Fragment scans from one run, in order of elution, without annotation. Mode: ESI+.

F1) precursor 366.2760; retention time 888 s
strong (>30%): 348.2935 335.1960 324.9925 323.2416 306.1709 293.1382 279.1604 265.1187 247.1301 219.0916 217.1644 209.1230 202.1192 177.0448 129.0813 123.0440 122.1022 121.0602 98.9895 74.1041

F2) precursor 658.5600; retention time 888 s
strong (>30%): 642.4098 623.4335 620.0507 619.3793 612.4998 573.1678 537.5620 533.7921 490.2358 471.3528 459.2743 435.2552 377.3182 321.2632 320.2469 267.2302 222.1370 221.1560 177.1183 134.0985 133.0886 89.0598

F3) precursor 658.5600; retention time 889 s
strong (>30%): 658.5698
medium (5-30%): 598.4006 547.3630 519.4914 177.1122
weak (<5%): 645.9154 641.4890 614.1315 491.2798 490.2541 459.2437 427.2978 366.8051 351.2513 309.2010 301.9338 168.9805 133.0909 133.0708 89.0604

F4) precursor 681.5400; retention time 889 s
strong (>30%): 646.5861 637.3947 619.6202 618.5684 600.9924 559.1794 532.6929 435.1357 397.2525 277.1886 107.9732
medium (5-30%): 677.8991 652.7556 457.2282 435.2623 369.1267 310.9221 161.1414

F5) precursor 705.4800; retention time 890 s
strong (>30%): 705.4819
medium (5-30%): 677.4647 663.4493 623.9661 622.9742 609.3857 579.3645 534.3401 505.3267 492.4280 477.3201 374.2985 349.0968 310.2597 261.1629 243.8321 206.1405 189.1781 183.0612 174.0620 141.0770 134.0896

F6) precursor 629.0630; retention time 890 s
strong (>30%): 611.5859 602.3208 592.5662 569.4835 401.3102 381.8566 362.2840 327.1463 283.1741 282.9905 175.0915

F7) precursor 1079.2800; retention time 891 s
strong (>30%): 1067.0059 1044.6438 895.8568 506.1479 432.0902 290.2085
medium (5-30%): 1064.1448 1056.2566 413.2761

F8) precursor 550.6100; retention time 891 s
strong (>30%): 312.2882
medium (5-30%): 515.4337 495.2785 492.5019 406.1468 298.3510 295.2828 294.2803 294.2712 280.2649 276.9781 255.1901 177.0412 111.1114 100.1067

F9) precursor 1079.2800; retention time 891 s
strong (>30%): 1079.2671
weak (<5%): 1039.9913 995.0211 970.8423 965.5381 928.5250 810.2434 751.5457 623.2697 406.0602 274.0263 133.0837

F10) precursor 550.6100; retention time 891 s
strong (>30%): 312.3055 312.2927 312.2822 294.2843 276.9472
medium (5-30%): 548.5832 515.4415 511.2926 444.6713 399.2235 369.0211 326.2994 313.2959 313.2783 298.2757 176.0593 161.0954 147.9605 100.1190 100.1087 97.0932

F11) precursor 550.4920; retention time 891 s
strong (>30%): 312.2909
medium (5-30%): 383.1778 313.3030 313.2918 295.2990 295.2800 294.2792 266.1697 239.2381 231.2156 155.0930 142.9421 100.1103
weak (<5%): 451.3918 383.1659 333.1483 326.3136 297.2121 194.1546 178.1277 177.1595 168.1378

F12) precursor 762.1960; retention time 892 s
strong (>30%): 732.3842 728.0020 720.9706 685.4112 642.6773 611.4006 567.0410 507.1339 507.1120 505.1059 504.0920 453.1775 430.0999 373.1041 371.0986 370.1287 357.0673 341.0261 286.0483 284.0416 282.0509 266.9979

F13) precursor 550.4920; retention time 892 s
strong (>30%): 312.2909
medium (5-30%): 313.2941 295.2808 294.2950 294.2798
weak (<5%): 505.3237 423.7181 399.1319 383.9590 383.1436 340.3235 323.3272 313.3286 312.9068 312.2697 305.9179 297.0766 230.2056 202.0300 129.1212 100.1071

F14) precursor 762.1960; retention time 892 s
strong (>30%): 721.4081 690.3417 678.5566 581.8102 508.1058 505.0980 429.0893 357.0757 355.0723 355.0608 341.0280 283.0495 282.0587 281.0560 207.0360
medium (5-30%): 593.4020 552.4032 541.5771 443.3528 432.0877 224.0792 149.0646

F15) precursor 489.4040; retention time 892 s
strong (>30%): 480.0588 449.3788 449.2871 431.3412 417.3265 383.1003 359.2416 316.0154 313.2894 269.0383 241.0399 234.1225 206.9765 197.0188 174.1492

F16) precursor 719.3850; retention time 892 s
strong (>30%): 683.4285 683.4042 661.5398 657.6403 647.5159 637.3134 634.3015 620.4727 611.9039 577.4337 571.9241 497.3153 439.7527 401.9574 397.1640 374.2202 317.2050 312.0125 301.0669 283.2683 98.0954

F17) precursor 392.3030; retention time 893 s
strong (>30%): 295.1851 172.1197 149.0213 133.0889
medium (5-30%): 177.0684 144.9837

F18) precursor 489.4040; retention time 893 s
strong (>30%): 468.2600 449.3887 449.2975 423.3054 306.3266 269.0578 255.2298 222.9959

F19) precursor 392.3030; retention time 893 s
strong (>30%): 392.2987
medium (5-30%): 375.3372 259.1194 224.1384 223.0879 206.1189 195.1222 164.0535 123.0814

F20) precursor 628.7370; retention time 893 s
strong (>30%): 628.7450 502.0740 197.9820
medium (5-30%): 622.5795 617.9678 615.9011 570.4507 485.9537 430.3360 425.1307 392.7241 372.2871 364.2663 355.3109 327.1945 305.1954 298.1846 223.1000 221.0839 177.1140 162.1439 88.0505

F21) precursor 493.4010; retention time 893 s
strong (>30%): 491.8317 465.4810 453.3136 385.1786 366.0766 231.0989 187.0420

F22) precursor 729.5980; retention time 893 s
strong (>30%): 729.6083 711.4924 223.1556
medium (5-30%): 709.9293 680.4584 661.5018 641.5107 529.1537 505.3363 492.1968 457.1493 447.2895 391.2973 349.2777 177.0136

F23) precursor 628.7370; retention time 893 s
strong (>30%): 583.9828 582.5657 582.3690 558.3961 466.2713 400.9460 391.2565 328.3279 323.3468 314.2077 301.0777 273.1118 241.2151 236.2327 133.0910 59.0617

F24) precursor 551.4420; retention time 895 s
strong (>30%): 535.8611 471.7407 416.9825 313.2998 312.2990 312.2862 295.2872
medium (5-30%): 495.2785 485.2036 383.1656 279.1603 275.1563 119.0817

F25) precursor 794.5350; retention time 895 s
strong (>30%): 794.5248
medium (5-30%): 758.5734 757.6027 749.6093 727.5270 722.6982 679.6896 546.1851 531.5720 504.3997 385.1968 377.3328 325.2210 133.9873
weak (<5%): 731.5372 539.7664

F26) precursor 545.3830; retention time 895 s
strong (>30%): 528.4918 500.2801 461.3210 456.3005 283.2610 265.1100 176.1492
medium (5-30%): 355.6593 325.2937 267.1927 203.0648 162.1347

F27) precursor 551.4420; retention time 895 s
strong (>30%): 364.0306 313.2874 232.2246
medium (5-30%): 492.1616 451.8801 439.2352 393.1587 383.2416 314.2998 310.3053 299.0891 298.3490 294.2824 281.0778 255.0180 171.1286 165.1638 100.1074 95.0827

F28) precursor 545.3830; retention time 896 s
strong (>30%): 505.4514 504.9603 360.1610 283.2754 270.2532 261.1082 218.1976 146.1100 85.0307
medium (5-30%): 419.9723 369.1966 266.9917

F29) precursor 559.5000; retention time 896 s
strong (>30%): 559.4952 519.4504 519.4306
medium (5-30%): 550.7658 515.2975 487.4020 475.2371 451.1511 426.1627 357.1503 271.1543

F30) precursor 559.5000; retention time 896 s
strong (>30%): 519.4439 519.4276 479.3434
medium (5-30%): 520.4455 519.1642 496.2771 495.2140 460.2169 455.2236 448.4140 350.3013 252.2029 89.0562

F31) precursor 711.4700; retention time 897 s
strong (>30%): 711.4768
medium (5-30%): 687.8274 569.7772 431.2712 268.9715 255.1243 217.9247
weak (<5%): 648.3786 581.4164 503.8574 375.3098 371.1424 337.1071 229.0579 228.2060

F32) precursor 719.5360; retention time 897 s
strong (>30%): 680.4409 679.0147 678.8572 577.4542 573.8193 541.3464 491.3336 462.3449 449.2948 443.2751 442.2976 441.2974 427.2167 421.2760 375.1660 339.1523 322.2072 232.1522

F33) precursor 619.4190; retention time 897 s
strong (>30%): 584.4890 578.9715 537.4701 535.4741 490.0404 478.3648 456.4100 385.0161 363.9664 341.9413 339.0426 283.2620 247.0770 210.1494 166.1003 142.1255 118.0917

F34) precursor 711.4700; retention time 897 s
strong (>30%): 711.4779
medium (5-30%): 666.4535 612.5645 576.3881 568.4830 516.9846 506.3428 375.3400 341.2829 332.2058 265.1024 250.1627 133.0880

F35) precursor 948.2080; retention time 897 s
strong (>30%): 907.5273 890.5772 865.9118 833.8506 818.5529 813.5080 750.2324 687.3849 683.9222 631.8847 609.4467 592.3887 564.4666 555.9279 357.0638 283.1777 255.2705 247.1557 221.0773 198.7918 157.0954

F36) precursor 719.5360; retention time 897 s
strong (>30%): 719.5417
medium (5-30%): 587.4263 546.9144 464.3277 357.1143
weak (<5%): 692.7876 678.9910 620.6041 600.3813 559.4272 499.3072 475.6583 431.4035 399.2384 388.2452 351.2588 312.1412 139.0752

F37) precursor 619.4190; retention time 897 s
strong (>30%): 619.4120 195.1094
medium (5-30%): 609.8971 577.3160 573.4363 555.5858 543.2720 489.3688 489.2784 450.2873 417.2202 373.2611 323.9973 305.0762 279.1523 249.0653 197.0350 171.1236 127.0119 111.0747

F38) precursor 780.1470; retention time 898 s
strong (>30%): 780.1448
medium (5-30%): 763.6009 763.5441 761.9753 707.5044 673.9766 583.3879 576.9573 541.2841 469.9197 450.9229 362.2411 345.2440 341.1444 322.3179 221.0492 219.7965

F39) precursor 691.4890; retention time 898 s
strong (>30%): 680.2734 664.4445 650.4270 604.2897 439.3795 437.2266 427.3029 418.9500 374.2163 368.0525 322.0609 303.0866 269.2661 223.1099

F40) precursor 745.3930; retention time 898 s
strong (>30%): 660.5220 215.1472
medium (5-30%): 718.6000 699.5688 592.8685 576.8712 479.2274 171.1482

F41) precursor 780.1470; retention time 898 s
strong (>30%): 780.1439 753.4778 500.3582
medium (5-30%): 751.8120 681.8987 659.6960 615.3483 610.2408 586.6161 501.3028 496.2489 341.1330 313.2110 301.0735 101.0665 85.0773

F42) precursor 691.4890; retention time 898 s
strong (>30%): 663.4256 622.1952 617.4741 538.0056 408.2495 269.2503 107.9748
medium (5-30%): 667.8879 645.5215 628.7475 397.0117 355.2323

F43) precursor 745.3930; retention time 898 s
strong (>30%): 705.4136 684.4787 679.4804 662.9692 547.3485 547.3188 534.2411 299.2544 284.2517 249.8985

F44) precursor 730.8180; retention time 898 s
strong (>30%): 730.8289 730.8102
medium (5-30%): 716.4731 685.1584 661.7657 615.7614 496.7620 392.3224
weak (<5%): 712.7540 689.2393 670.1682 663.4298 369.3614 250.1708 114.1439

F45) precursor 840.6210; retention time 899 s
strong (>30%): 840.6278
medium (5-30%): 785.5013 745.8085 679.4722 517.3676 241.1069 173.1203 117.0896 101.0749
weak (<5%): 768.3270 574.0627 564.3781 187.1394 115.0756

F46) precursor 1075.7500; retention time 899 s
strong (>30%): 1061.9297 938.6714 934.2490 914.8862 892.1000 829.6609 794.8480 781.5275 731.4826 726.4481 706.3856 675.5004 568.9694 565.2114 543.2860 535.2118 357.0691 297.0909

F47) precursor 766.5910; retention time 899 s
strong (>30%): 452.9378 371.1440 243.1159 117.0908 101.0956
medium (5-30%): 686.5946 684.9796 640.3422 598.3525 444.0840 371.1884 307.1058 233.0511 107.9722

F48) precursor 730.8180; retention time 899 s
strong (>30%): 730.8124 436.8309
medium (5-30%): 703.4801 686.5356 681.9937 590.3736 561.9822 520.9669 490.3114 453.7921 427.1764 410.2377 351.2222 298.2124 256.3005 251.1869 237.1722 229.1652 206.1541 175.1423 96.0500

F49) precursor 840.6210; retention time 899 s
strong (>30%): 840.6208
medium (5-30%): 838.2991 727.7569 634.3292 585.4777 499.3665 369.3761 363.1985 262.1922
weak (<5%): 799.5192 785.4657 760.6304 670.8431 646.1505 330.2139 313.2024 243.1468 184.8907

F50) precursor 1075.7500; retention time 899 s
strong (>30%): 952.1389 933.2116 932.6396 923.4620 881.6036 842.9190 826.0136 764.1664 580.2659 537.2595 372.1014 371.1068

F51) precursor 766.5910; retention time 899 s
strong (>30%): 766.5815 751.7481 739.5005 721.4813 691.4854 649.3715 505.2939 467.3215 451.2774 429.3380 427.1699 404.1842 207.0425 175.1284 74.1061
medium (5-30%): 751.3469 745.8383 686.5456 493.3787 438.2581 376.0872 161.1237

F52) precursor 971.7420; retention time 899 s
strong (>30%): 971.7337
weak (<5%): 951.6265 935.6116 881.4406 815.5798 730.8107 727.0786 611.3380 292.0864

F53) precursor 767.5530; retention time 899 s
strong (>30%): 758.5745 757.4788 753.5114 746.1710 741.1577 708.9619 701.5007 684.3467 599.4559 599.3439 535.3010 509.7390 387.7529 327.2659 286.8435 282.0742 176.1104

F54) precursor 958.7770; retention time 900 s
strong (>30%): 958.7713
weak (<5%): 876.1830 844.7863 816.4088 747.5183 660.5388 599.3088 337.2368

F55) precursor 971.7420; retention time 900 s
strong (>30%): 971.7402
weak (<5%): 853.9393 842.9041 799.6691 785.6339 500.2887 311.8604 298.2865

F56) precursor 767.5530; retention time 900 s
strong (>30%): 746.1887 746.1656 638.4481 564.9213 536.4454 457.4200 446.3936 427.4386 421.3586 338.3466 313.0684 293.1505

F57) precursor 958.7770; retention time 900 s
strong (>30%): 958.7647
medium (5-30%): 913.6271 765.8109 724.9427
weak (<5%): 951.0468 917.6481 915.7556 832.0219 791.2159 784.0002 711.7993 683.6182 670.0662 648.5635 259.0948

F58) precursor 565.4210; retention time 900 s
strong (>30%): 525.4360 460.9637 443.8111 442.7940 441.8108 398.9988 347.2763 327.1248 309.2411 287.1657 241.1553 226.1768 173.0020 148.8622
medium (5-30%): 548.4983 519.0516 442.8085 240.1628 232.0579 164.1050 142.9364 98.9835

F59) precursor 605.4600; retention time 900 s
strong (>30%): 603.2571 578.3716 571.4692 532.3206 494.3504 389.2682 346.9163 336.2168 323.2519 295.1873 281.1305 273.1423 259.1304 229.1435 166.1237

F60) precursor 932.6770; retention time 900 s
strong (>30%): 897.7659 879.7579 826.3000 787.3726 761.1650 676.9893 572.9426 443.2904 294.1703 281.9212

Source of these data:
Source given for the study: cover crops
Preparation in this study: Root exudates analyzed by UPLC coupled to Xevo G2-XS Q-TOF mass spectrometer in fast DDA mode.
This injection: material: root exudate
Data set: CoverCrop RootExudates LCMS/MS DDA
